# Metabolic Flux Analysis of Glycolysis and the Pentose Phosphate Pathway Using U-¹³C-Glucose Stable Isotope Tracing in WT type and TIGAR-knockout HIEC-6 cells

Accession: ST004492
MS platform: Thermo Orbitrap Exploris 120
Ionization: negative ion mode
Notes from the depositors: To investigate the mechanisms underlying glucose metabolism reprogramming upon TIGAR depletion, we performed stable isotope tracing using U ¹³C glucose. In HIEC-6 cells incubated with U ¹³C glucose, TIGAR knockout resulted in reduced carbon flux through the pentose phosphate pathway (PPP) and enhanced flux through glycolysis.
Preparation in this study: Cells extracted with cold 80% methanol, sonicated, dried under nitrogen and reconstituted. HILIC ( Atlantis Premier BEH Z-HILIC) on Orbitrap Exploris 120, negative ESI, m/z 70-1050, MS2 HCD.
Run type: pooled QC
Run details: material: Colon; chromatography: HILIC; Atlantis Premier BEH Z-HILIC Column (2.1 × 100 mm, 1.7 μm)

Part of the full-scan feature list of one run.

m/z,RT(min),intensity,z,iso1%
702.816,5.82,7.0e4,-,-
462.900,5.82,6.8e4,-,-
560.877,5.82,6.5e4,-,-
695.916,5.82,6.1e4,-,-
878.917,5.82,5.7e4,-,-
793.893,5.82,5.5e4,-,-
581.861,5.82,5.4e4,-,-
569.904,5.82,5.3e4,-,-
659.040,5.82,5.3e4,-,-
680.836,5.82,5.1e4,1,27
780.940,5.82,4.9e4,-,-
444.889,5.82,4.5e4,-,-
484.882,5.82,4.0e4,1,40
483.883,5.82,3.6e4,-,-
891.871,5.82,3.5e4,-,-
815.873,5.82,3.5e4,-,-
416.853,5.82,3.4e4,-,-
787.841,5.82,3.3e4,-,-
409.879,5.82,2.6e4,-,-
689.864,5.82,2.4e4,-,-
498.939,5.82,2.4e4,-,-
661.874,5.82,2.2e4,-,-
563.898,5.83,3.0e4,-,-
604.841,5.83,2.8e4,-,-
822.775,5.83,2.6e4,-,-
701.819,5.83,2.5e4,-,-
424.049,5.83,2.4e4,-,-
603.842,5.83,2.3e4,-,-
419.987,5.85,3.2e4,-,-
613.842,5.86,3.5e4,-,-
512.842,5.86,3.0e4,1,33
632.800,5.86,3.0e4,1,34
609.821,5.86,2.6e4,1,50
499.889,5.86,2.3e4,-,-
733.801,5.86,2.2e4,1,30
565.012,5.87,1.1e5,1,11
662.989,5.87,5.1e4,-,-
586.994,5.87,3.1e4,-,-
684.971,5.87,3.0e4,-,-
610.744,5.87,2.9e4,-,-
